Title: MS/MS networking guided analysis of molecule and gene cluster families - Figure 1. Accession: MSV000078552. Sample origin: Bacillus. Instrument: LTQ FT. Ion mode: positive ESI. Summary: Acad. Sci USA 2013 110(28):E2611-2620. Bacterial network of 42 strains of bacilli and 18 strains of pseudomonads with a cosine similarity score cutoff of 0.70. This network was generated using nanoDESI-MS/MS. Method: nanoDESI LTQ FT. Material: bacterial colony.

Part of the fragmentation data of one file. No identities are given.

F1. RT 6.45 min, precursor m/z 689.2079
m/e	abundance (%)
305.2025	2
347.1289	24
348.2654	3
365.1695	22
366.1914	3
467.2576	9
468.3441	2
509.2516	44
510.2841	8
516.5817	6
517.4346	5
527.2619	100
528.3231	20
569.2825	8
570.3078	2
599.3196	4
629.2394	65
630.2321	16
669.6057	3
670.6111	8
671.3478	21
672.3000	7

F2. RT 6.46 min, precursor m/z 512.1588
m/e	abundance (%)
272.1980	5
305.2404	8
349.1720	12
365.2910	16
374.1177	30
391.1713	28
392.1263	100
396.4838	7
404.2419	6
421.1149	6
434.0568	6
451.0609	38
452.1453	51
453.5045	6
467.1902	6
489.5641	6
493.2573	35
494.2780	35
495.2102	7
502.2019	28
502.9078	16
503.5745	16

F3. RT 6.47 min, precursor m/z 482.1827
m/e	abundance (%)
319.2858	33
320.1497	15
350.3679	18
361.1662	15
362.1621	13
367.2891	14
392.1325	14
393.2859	14
421.1150	25
422.1397	16
423.4466	20
437.2448	14
438.3320	20
445.4871	15
446.3443	15
451.2119	14
463.2441	89
464.2434	85
465.2822	32
472.1536	78
473.1755	100
474.0598	18

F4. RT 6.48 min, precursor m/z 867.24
m/e	abundance (%)
524.3375	12
525.3948	25
543.2419	22
695.0562	23
695.9503	20
705.3363	73
706.2612	31
720.2107	19
736.3610	13
751.1130	14
805.2800	22
806.3273	19
807.3436	100
808.4783	34
821.4618	18
822.5979	20
824.1493	19
847.4146	23
848.3623	44
849.2794	63
850.4148	41
851.5386	19

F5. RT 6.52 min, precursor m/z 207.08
m/e	abundance (%)
120.0497	7
122.0471	11
122.9496	17
124.1545	6
130.1647	6
134.9757	15
137.1033	4
146.9977	8
162.0750	78
162.8207	78
184.2030	7
188.2128	67
189.1074	100
190.0871	47
191.0709	21
192.0139	4
192.9558	7
197.2093	23
198.0961	27

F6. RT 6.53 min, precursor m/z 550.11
m/e	abundance (%)
207.1501	89
208.1328	14
387.2635	13
420.2279	15
421.3287	20
429.1890	43
430.2596	66
436.3582	13
459.2452	16
460.1392	12
489.2430	28
490.2155	17
505.2234	30
506.1060	14
513.4650	16
514.3266	16
531.1745	100
532.2683	62
533.2487	24
539.8028	46
540.5631	75
541.5700	18

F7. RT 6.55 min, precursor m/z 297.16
m/e	abundance (%)
104.1136	67
156.1255	24
162.1315	60
164.1904	19
206.0884	15
206.9815	33
208.0119	34
209.1388	15
226.2303	16
237.0680	68
250.3080	20
251.1213	31
252.2490	25
253.2973	25
260.1651	19
266.1298	14
267.0706	17
278.1782	72
279.1880	100
280.1870	41
285.7599	16
289.3583	27

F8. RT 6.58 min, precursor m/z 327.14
m/e	abundance (%)
166.1248	17
180.0928	21
195.2308	26
201.2415	21
211.2051	39
213.2630	18
229.1851	100
238.1270	38
239.0389	22
277.7432	25
280.2158	25
281.0972	38
282.0751	70
283.0567	59
284.2122	15
290.1966	21
303.8438	24
305.0250	16
308.1133	86
309.1132	81
310.1927	37
311.3533	23

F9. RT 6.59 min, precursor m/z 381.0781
m/e	abundance (%)
166.0599	9
202.1664	63
203.1529	42
235.1803	11
268.2004	9
289.7048	7
292.2043	21
293.1245	10
294.1945	24
316.3124	8
324.1669	12
325.0116	8
338.1736	14
339.0296	9
340.7137	8
364.1807	49
365.2382	26
366.2441	20
373.1352	100
374.1409	76
374.9484	18
375.7599	16

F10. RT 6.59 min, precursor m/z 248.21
m/e	abundance (%)
118.1243	83
129.1402	3
147.1856	3
148.0740	3
157.0385	2
159.1456	20
160.1497	1
177.1169	1
187.2044	1
199.0153	1
201.0856	100
202.1344	8
203.1653	3
204.1864	2
211.1867	2
216.8242	1
218.0929	1
219.0571	2
229.1326	10
230.2450	13
231.2783	3
243.0661	2

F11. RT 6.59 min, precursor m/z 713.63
m/e	abundance (%)
370.0573	20
527.2896	50
543.2124	24
550.2874	18
566.1069	26
567.2155	25
581.5564	17
583.4370	20
585.3757	22
592.1515	37
593.1539	17
597.3754	25
598.3008	17
599.3174	17
651.5063	17
668.4291	23
669.3527	26
694.3004	85
695.3335	100
696.3818	44
703.3114	22
704.0623	20

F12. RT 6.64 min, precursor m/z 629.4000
m/e	abundance (%)
467.2937	14
481.5120	10
509.2585	11
513.4796	18
514.2830	10
556.3516	9
566.4235	10
568.3518	12
569.2937	16
570.1896	9
578.9639	14
584.2282	17
585.2862	14
593.2113	18
610.3301	57
611.3038	49
612.2937	30
616.4509	53
618.6035	20
619.5632	26
620.6000	8
622.2555	100

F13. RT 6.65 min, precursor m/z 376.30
m/e	abundance (%)
213.8763	27
229.1044	24
230.1365	57
243.1474	15
246.2693	17
260.2766	30
261.2372	16
285.2892	35
286.1833	23
294.8542	19
316.0779	26
319.0239	19
331.1643	18
332.2415	18
340.3708	20
345.4010	19
353.3470	15
357.2437	89
358.1224	100
359.1459	56
367.2086	71
368.0495	36

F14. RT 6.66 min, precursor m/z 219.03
m/e	abundance (%)
84.0306	2
118.1093	5
130.1480	4
148.1555	77
150.1891	2
155.1489	2
157.1672	2
159.1552	6
172.1560	3
173.1609	22
175.1880	45
182.0491	4
182.9709	4
184.1888	17
200.0725	31
201.0884	100
202.1278	5
203.2555	10
203.9136	4
211.7549	2
212.9899	17
213.8212	5

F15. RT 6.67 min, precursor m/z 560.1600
m/e	abundance (%)
260.3162	10
300.2445	10
412.2633	10
413.2535	11
431.2816	11
432.4120	9
444.4358	16
446.2950	10
485.4813	10
486.5528	9
499.3860	12
500.4006	11
515.3661	17
516.3583	17
523.2848	13
524.2618	10
529.0694	9
541.2588	100
542.2021	34
543.2378	28
550.1840	49
551.1366	18

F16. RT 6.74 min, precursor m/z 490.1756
m/e	abundance (%)
328.0986	16
347.3026	15
359.2072	14
361.1320	14
375.3374	14
400.1338	21
408.0079	19
431.1080	18
432.2987	14
433.0394	18
446.3117	22
460.3980	31
461.3945	15
472.2455	100
473.2919	43
474.2655	40
478.4394	14
480.8047	45
481.4390	64
482.3644	30
483.1180	21
485.3348	14

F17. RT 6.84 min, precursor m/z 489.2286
m/e	abundance (%)
341.2715	15
357.2235	23
368.0472	14
373.2856	21
374.3788	16
398.1317	14
399.1911	25
414.8330	22
429.0562	17
430.2802	18
431.1267	25
444.2245	24
445.2388	21
452.3404	16
453.3489	14
457.7177	15
466.6966	16
470.2067	100
471.1772	77
472.1785	36
479.1707	86
480.0792	81

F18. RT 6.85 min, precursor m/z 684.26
m/e	abundance (%)
341.1678	12
512.2211	8
527.3823	10
536.2224	9
537.3068	11
552.2799	11
554.5222	9
555.3954	13
556.3319	8
568.4156	10
569.3527	12
570.4501	8
621.3978	7
622.4722	8
639.2657	15
640.3870	13
648.4451	8
649.3653	7
665.3120	89
666.3580	100
667.3429	34
674.2888	26

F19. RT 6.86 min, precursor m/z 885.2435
m/e	abundance (%)
543.1808	30
677.5549	19
713.3206	15
723.0203	22
739.0668	15
758.0203	22
797.1830	16
803.3197	15
831.8367	17
836.3705	19
838.7058	19
840.4955	19
841.4287	22
842.7264	24
848.0968	15
854.5522	14
855.4204	16
865.0035	25
866.4491	53
867.4722	100
868.4890	47
870.4884	17

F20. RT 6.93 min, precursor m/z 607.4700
m/e	abundance (%)
410.8835	14
418.4258	13
435.3365	22
477.3947	14
486.3808	15
491.4545	17
517.2947	16
534.5591	18
547.2169	16
551.4362	13
556.9840	14
562.3888	15
571.4164	23
585.3844	14
588.2854	81
589.2617	64
590.4386	35
593.9242	34
594.8186	57
596.8164	13
597.7645	18
600.3129	100

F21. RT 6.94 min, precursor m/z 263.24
m/e	abundance (%)
172.1202	7
173.0509	35
174.1609	7
175.1245	31
200.1541	6
202.2458	5
216.2078	9
217.1822	23
218.2760	10
219.1517	20
220.1424	7
226.2590	8
227.1089	6
231.9421	6
233.1652	6
234.0627	8
244.1038	100
245.1084	66
246.1033	23
247.1434	11
251.0038	6
254.2920	9

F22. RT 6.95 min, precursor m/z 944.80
m/e	abundance (%)
601.1328	19
649.3895	18
763.0081	18
797.0695	19
798.4211	22
867.2806	19
870.3313	26
871.1992	20
890.3872	19
898.7092	27
899.6244	36
900.4198	23
902.0574	27
913.2699	23
922.0782	19
924.6490	27
925.4872	74
926.4493	100
927.4890	81
928.4916	27
929.7827	29
934.8160	19

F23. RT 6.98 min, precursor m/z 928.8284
m/e	abundance (%)
645.4238	15
673.4099	15
796.4510	16
814.5522	16
850.9371	15
868.2405	16
883.2056	23
884.3239	21
885.2600	31
890.6643	20
897.3994	23
898.8151	39
905.3429	16
908.8562	17
909.5955	58
910.5580	100
911.5349	93
912.2657	48
913.3860	21
918.0638	18
919.4591	25
920.3060	37

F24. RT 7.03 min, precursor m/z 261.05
m/e	abundance (%)
129.0569	17
130.1405	3
143.0537	3
156.1894	2
169.8467	3
171.0926	3
173.0506	100
190.0132	2
191.0710	2
199.1379	2
201.1832	6
214.0873	6
215.1012	16
216.0951	3
217.1935	3
224.1065	4
226.2687	3
227.1704	2
232.1884	3
242.1561	54
243.1189	50
244.1896	29

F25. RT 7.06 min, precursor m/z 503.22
m/e	abundance (%)
322.3477	16
356.3120	17
371.3083	18
374.3607	18
385.3675	18
411.9990	15
413.2289	16
429.3306	17
436.4942	15
442.9940	15
445.2225	18
446.1086	21
457.3186	18
458.3627	19
459.2693	30
466.1844	23
479.8782	16
484.3911	83
485.2857	76
486.3644	44
493.1978	68
494.1451	100

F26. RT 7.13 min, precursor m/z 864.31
m/e	abundance (%)
521.3536	13
696.0441	12
701.0002	13
702.1859	12
717.1172	18
718.2809	17
735.5109	11
736.6016	12
775.5820	12
790.5470	14
804.1965	15
819.4673	28
820.5106	15
821.4780	12
827.3401	16
828.2594	15
833.3923	17
845.3621	61
846.3560	100
847.3781	52
848.4135	17
854.4386	13

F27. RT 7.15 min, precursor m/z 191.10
m/e	abundance (%)
120.0314	5
122.9917	18
128.1206	5
129.1686	4
130.0540	6
136.9800	4
140.1680	5
144.1287	17
145.1310	9
148.9581	4
154.1487	13
158.1347	4
163.1538	4
169.8797	6
172.1698	33
173.1782	100
174.1331	54
175.0075	10
181.1499	83
182.1120	69
182.7972	7
184.9443	4

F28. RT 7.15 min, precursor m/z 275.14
m/e	abundance (%)
129.1293	7
156.1701	30
157.1128	31
158.0917	7
184.0497	7
185.1204	13
186.0902	100
203.2529	6
214.2312	6
215.2022	6
228.1386	29
229.1931	15
230.2507	13
238.0935	6
239.1749	8
244.0402	7
245.2156	5
256.1545	73
257.1694	29
258.2166	18
259.2676	6
269.3204	5

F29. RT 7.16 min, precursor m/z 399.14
m/e	abundance (%)
247.0976	5
250.1527	100
251.1943	2
265.1640	28
267.2263	2
268.2629	3
286.2477	8
298.2303	50
308.0873	7
309.0433	6
339.2525	3
353.2695	5
354.2704	9
355.3268	3
376.6510	3
380.2284	10
381.1713	13
382.1513	11
389.1859	7
390.0504	12
390.9321	7
392.3709	4

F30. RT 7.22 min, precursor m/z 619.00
m/e	abundance (%)
431.3966	31
472.1723	14
501.4144	18
503.4169	20
504.6107	15
530.2811	14
547.7568	13
558.3884	13
559.4221	13
570.7281	29
574.2965	12
582.0263	12
583.2617	14
599.6321	21
600.4146	100
601.3659	66
602.2515	32
607.3311	34
608.0283	39
608.7732	24
609.6252	30
610.7261	13

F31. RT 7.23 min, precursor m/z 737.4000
m/e	abundance (%)
556.0758	10
589.2707	13
590.2227	20
605.2710	14
607.2452	14
608.3684	21
616.1367	12
621.4625	12
622.5116	19
647.2126	10
648.1678	11
675.9205	12
677.4009	11
691.3466	14
692.2972	27
693.4012	23
701.3638	15
718.4064	100
719.4021	80
720.3025	28
727.3794	14
728.0082	12

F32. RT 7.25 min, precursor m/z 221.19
m/e	abundance (%)
90.1171	5
148.1689	15
149.1588	20
150.1526	7
160.1927	28
163.0499	14
175.1892	100
177.1633	24
178.0214	16
184.1330	12
185.1273	7
187.1988	6
197.2259	8
198.7821	8
199.9112	18
202.1205	75
203.1067	46
204.1276	21
204.9898	17
205.9958	7
211.0989	10
215.9162	16

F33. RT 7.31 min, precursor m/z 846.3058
m/e	abundance (%)
603.4127	12
685.1168	13
697.1149	18
698.3383	20
699.3240	21
712.3474	12
714.2726	14
725.2347	16
727.1389	13
730.4179	17
731.6024	19
771.5134	15
772.5116	20
783.4193	13
784.7882	15
801.3193	17
802.3293	23
803.3143	14
827.3796	81
828.3707	100
829.3176	56
830.2844	12

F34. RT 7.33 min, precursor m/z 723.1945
m/e	abundance (%)
381.1505	19
382.1517	37
383.2623	16
559.3628	12
577.2183	19
578.2560	31
593.2980	16
596.4586	14
604.0415	12
605.0541	11
609.4434	13
636.2700	11
651.1645	11
664.1630	16
665.1799	17
680.3402	19
681.3635	27
688.3271	14
706.2937	76
707.2614	100
708.3555	44
715.5035	21

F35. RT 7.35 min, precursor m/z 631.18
m/e	abundance (%)
468.4237	11
475.6558	13
483.1642	13
484.3432	22
492.3685	11
499.4217	15
502.2108	13
515.4293	16
516.4351	12
517.2942	12
557.3403	16
570.1545	15
571.3825	18
573.1010	11
584.4210	12
586.4619	23
595.2639	14
612.2970	100
613.3381	73
614.4800	30
621.1697	37
622.1838	15

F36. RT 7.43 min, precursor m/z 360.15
m/e	abundance (%)
129.0399	16
213.1118	19
214.1531	34
229.1224	23
245.2339	17
263.1307	25
270.1533	23
300.3163	15
302.0558	15
313.1411	15
314.0909	13
315.3133	20
324.9433	71
341.1593	45
342.1732	100
343.2492	37
344.2365	14
348.1038	13
350.1447	47
351.0713	55
351.8404	24
353.3112	31

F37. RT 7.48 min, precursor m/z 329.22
m/e	abundance (%)
140.0867	9
197.2456	9
201.1275	8
229.1761	8
237.9519	17
239.1157	13
240.1129	18
241.1140	11
269.2229	8
283.3366	16
284.2030	11
285.1071	19
292.2275	8
310.1244	100
311.0938	44
312.1295	24
313.0880	8
320.2859	21
321.0997	16
322.0410	17
322.6721	10
323.3034	11

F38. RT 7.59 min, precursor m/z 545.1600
m/e	abundance (%)
365.2758	28
373.2254	39
374.2090	21
397.1834	19
398.1757	19
399.0897	19
414.1929	19
416.4207	24
454.4366	25
455.3447	20
471.5510	17
484.0737	28
485.2116	17
500.2772	26
501.1952	21
502.3225	17
514.1924	36
526.3021	100
527.3298	97
528.3538	39
535.1301	60
536.0883	52

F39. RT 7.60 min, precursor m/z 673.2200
m/e	abundance (%)
479.1876	17
488.1726	14
509.4763	21
510.2621	40
511.2096	21
526.3042	16
544.4716	13
557.2122	19
572.0519	13
573.0801	13
582.3257	13
598.0675	19
599.9084	25
612.1664	17
613.0626	16
628.4814	14
629.3423	30
636.9369	18
654.2919	100
654.8977	13
655.6652	90
662.9485	33

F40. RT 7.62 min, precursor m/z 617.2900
m/e	abundance (%)
455.1423	12
469.4672	21
485.5017	13
487.4728	12
496.4513	15
501.4577	15
526.0520	15
543.2267	14
556.2629	24
557.2262	22
557.9996	13
572.1647	22
573.2901	17
580.4249	12
586.1554	16
598.2682	100
599.3746	81
600.3658	30
601.3153	15
606.6672	15
607.3553	23
608.0712	33

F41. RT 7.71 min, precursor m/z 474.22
m/e	abundance (%)
327.2871	17
342.2047	19
345.2734	15
360.2396	26
361.1709	15
383.1641	17
384.1661	24
385.0641	20
399.2225	19
401.2317	16
414.1172	29
415.1500	13
429.4998	20
437.2367	15
438.1763	19
450.7507	16
451.8242	17
455.2461	100
456.2291	83
457.3582	32
463.7455	14
465.5122	48

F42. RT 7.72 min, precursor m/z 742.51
m/e	abundance (%)
399.2578	18
497.2914	21
594.2515	14
595.2545	19
610.4443	14
611.6315	12
613.2922	15
626.4355	17
627.4132	12
628.3466	13
640.2703	11
681.3085	14
682.1381	14
697.4487	27
698.4761	28
706.3574	13
711.2427	12
711.9749	13
723.4077	83
724.3805	100
725.2991	48
732.6285	12

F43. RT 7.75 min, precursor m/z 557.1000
m/e	abundance (%)
377.2316	12
392.3974	12
428.3317	15
436.1935	44
444.3808	17
467.6989	20
484.3100	15
495.5864	15
496.2308	35
497.2130	12
498.2310	20
511.1966	21
512.0973	25
513.1642	17
521.3385	14
529.4512	12
538.2489	100
539.2367	94
540.2959	32
541.6249	15
546.8310	44
547.8224	19

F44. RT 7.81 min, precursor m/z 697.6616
m/e	abundance (%)
429.2131	16
527.2146	100
528.3489	23
549.4000	16
550.2975	30
564.6823	14
565.3977	13
567.4396	14
568.3912	28
576.2363	15
577.4523	14
581.3682	24
582.3854	16
583.3663	17
607.3263	14
636.2627	16
637.2175	14
652.2477	16
653.3652	13
678.3496	92
679.4299	81
680.4631	45

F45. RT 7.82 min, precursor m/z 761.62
m/e	abundance (%)
437.2949	17
509.1388	14
598.2917	27
599.4721	18
613.2467	12
614.3514	13
615.3283	13
629.1683	19
631.4950	13
645.4102	32
671.2880	14
700.3492	41
701.4208	12
716.2382	38
717.2477	13
718.6736	11
725.3071	19
731.3369	13
742.4382	100
743.3862	83
744.3776	34
751.7628	20

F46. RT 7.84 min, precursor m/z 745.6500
m/e	abundance (%)
542.4946	11
583.3394	13
598.3473	21
611.6345	16
612.6609	10
613.5499	10
615.3619	19
616.3875	20
629.3407	18
630.3433	16
631.3939	15
632.3932	13
682.3099	11
683.5027	11
685.3907	14
700.4262	35
701.3806	30
708.4749	13
726.3774	83
727.3698	100
728.2853	47
735.7886	19

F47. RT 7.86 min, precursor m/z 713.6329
m/e	abundance (%)
438.3371	12
554.1637	8
567.3031	19
568.3351	19
583.2896	10
584.3771	11
585.5230	9
586.3940	14
594.0291	13
595.3056	18
599.3868	16
600.4753	10
601.4584	24
653.5138	9
670.2616	29
671.2696	17
672.3135	13
684.3776	12
696.2534	100
697.3507	64
698.3634	38
705.0941	15

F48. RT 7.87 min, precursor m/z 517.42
m/e	abundance (%)
264.2361	14
345.3394	89
354.3575	24
370.2086	21
371.2861	15
385.2890	20
388.2712	13
402.4801	14
426.0741	22
426.9547	16
435.0863	40
436.0279	16
472.2502	24
473.4138	16
480.3214	12
481.3750	14
486.4321	17
498.2799	100
499.3450	80
500.2659	25
507.1953	45
508.0294	50

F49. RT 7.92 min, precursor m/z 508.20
m/e	abundance (%)
164.9643	10
166.0946	34
311.2887	8
336.1343	19
337.2549	10
345.3872	23
347.1419	100
361.2164	11
376.2473	7
387.4004	13
393.1960	8
417.3221	17
419.2097	10
426.3350	31
427.2440	9
434.3888	17
463.3286	9
489.2513	40
490.3110	38
491.1136	16
498.1219	37
499.1212	37

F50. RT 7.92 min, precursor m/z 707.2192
m/e	abundance (%)
365.1478	94
366.1799	100
367.1256	4
546.1051	3
561.4091	7
562.3373	5
579.4149	3
580.4030	3
581.4769	3
589.3256	4
594.2758	3
595.2484	3
648.1758	4
664.3645	6
665.3397	3
689.6051	10
690.4238	18
691.3917	21
692.3043	9
697.9630	3
698.9000	4
699.7369	4

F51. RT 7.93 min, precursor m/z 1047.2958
m/e	abundance (%)
596.5031	30
704.1856	42
860.5138	31
862.4900	37
875.1727	38
877.3318	42
900.2406	32
922.1417	51
946.7640	31
973.2908	42
974.1392	30
985.3115	41
1002.3354	35
1007.3199	39
1012.8474	41
1027.3015	30
1028.4534	100
1029.3654	63
1030.5350	34
1031.5574	35
1032.3347	33
1035.2292	63

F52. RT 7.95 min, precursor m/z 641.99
m/e	abundance (%)
472.1707	20
494.3221	20
495.3181	26
511.2325	17
512.2343	21
513.4669	22
521.2732	23
522.1850	16
526.3651	25
528.5419	24
541.3096	15
567.3562	15
580.4994	17
595.2485	23
597.2180	21
598.3163	19
605.3864	21
622.4741	36
623.3549	100
624.3214	77
625.1866	17
632.2975	43

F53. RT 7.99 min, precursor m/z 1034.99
m/e	abundance (%)
620.2291	39
679.8807	46
713.2266	38
827.3209	41
851.1593	88
888.3032	36
915.0607	37
925.0924	41
931.9019	54
933.0194	43
941.5927	46
951.6729	50
974.3762	52
986.6542	37
989.8883	43
997.8479	49
1004.4911	54
1015.8826	88
1016.8981	100
1018.0217	94
1018.6796	47
1020.0735	37

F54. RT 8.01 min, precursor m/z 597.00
m/e	abundance (%)
426.3492	21
434.2696	42
465.0802	14
467.2215	16
468.2344	25
476.0581	20
477.1461	15
481.1230	17
506.1513	37
515.3501	48
532.1174	18
536.5048	18
538.3632	44
552.2628	30
553.1236	18
561.6998	17
564.9101	17
578.1709	100
579.2501	90
580.2678	27
586.6693	17
587.3335	25

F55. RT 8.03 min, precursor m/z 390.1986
m/e	abundance (%)
172.1327	22
173.1695	38
190.1056	33
191.1409	20
240.2694	13
243.2237	16
245.0068	22
299.2811	23
301.2252	23
319.2486	44
320.2527	22
343.1127	14
345.2654	26
346.3894	14
353.3650	13
354.3233	20
355.2894	30
371.2246	100
372.2461	92
373.2655	94
382.0408	62
382.9776	15

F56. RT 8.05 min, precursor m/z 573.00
m/e	abundance (%)
230.0381	57
410.3640	14
425.3273	13
426.2882	16
441.1791	19
444.2356	14
452.0631	39
461.1020	34
483.2218	13
511.4401	20
512.0463	46
513.2457	15
514.2024	14
527.4075	12
528.3352	30
529.2050	21
542.1146	16
554.2651	100
555.1981	80
556.1531	22
563.1382	45
564.0048	13

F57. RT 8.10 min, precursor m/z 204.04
m/e	abundance (%)
86.0900	12
112.1252	12
129.1501	100
130.1544	20
142.1810	7
143.1391	20
144.1738	6
148.1146	10
157.1753	13
158.2033	42
159.1965	24
160.1831	14
174.0404	26
175.0097	17
183.0267	100
183.8180	33
185.0224	67
186.1707	87
187.1507	25
192.0195	84
195.1893	27
197.8898	6

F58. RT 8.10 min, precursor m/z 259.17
m/e	abundance (%)
84.0588	4
115.0581	5
140.0715	28
144.1455	5
168.1544	4
170.0948	5
171.2088	8
188.1272	6
197.2273	6
198.2105	4
199.2537	13
213.2415	20
214.2292	31
222.1320	20
223.1305	17
240.1461	88
241.1273	100
242.2317	31
243.2283	5
250.0393	28
250.8943	14
253.1230	23

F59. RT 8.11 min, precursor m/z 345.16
m/e	abundance (%)
158.1792	13
197.0619	11
213.2086	13
228.1769	11
229.2098	9
245.2104	11
246.2754	14
254.0853	12
255.1920	33
257.1535	12
264.3259	58
272.1814	8
300.2645	15
301.2198	8
315.3204	8
326.3618	38
327.3177	63
328.2156	26
335.2343	30
336.0839	100
336.8294	56
338.1130	9

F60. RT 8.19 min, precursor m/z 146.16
m/e	abundance (%)
58.0716	10
72.1053	100
75.1068	46
89.0919	5
90.1173	2
109.0966	5
110.1317	9
112.1091	30
137.1206	5

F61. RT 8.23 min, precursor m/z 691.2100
m/e	abundance (%)
347.2274	15
348.2201	18
365.2219	17
366.2482	16
509.2792	17
510.2820	47
511.3324	16
527.3441	38
528.2885	100
529.3447	26
570.2827	19
571.3185	8
600.5037	7
629.5103	15
630.3004	76
631.3052	23
647.3860	7
671.6476	22
672.3528	63
673.3425	35
674.4222	10
681.0996	13

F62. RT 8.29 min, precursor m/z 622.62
m/e	abundance (%)
459.1982	15
474.1378	20
475.3036	16
492.4221	14
506.4890	19
508.3585	16
531.3607	20
532.3063	15
549.0145	15
557.3525	20
562.2845	15
577.3649	20
578.4498	18
585.5985	14
603.2745	94
604.2148	100
605.3389	65
606.8544	14
609.7916	31
612.3276	35
613.1490	49
615.3179	28

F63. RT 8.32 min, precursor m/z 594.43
m/e	abundance (%)
431.3141	23
446.3793	16
462.1537	27
464.2640	16
465.3338	16
473.1497	18
478.5518	20
520.5682	17
528.7978	17
533.2315	14
549.2479	24
550.3248	22
551.0997	19
557.3160	17
563.3413	20
575.3445	100
576.3092	79
577.2451	34
581.5718	15
584.6646	71
585.4853	15
587.9465	23
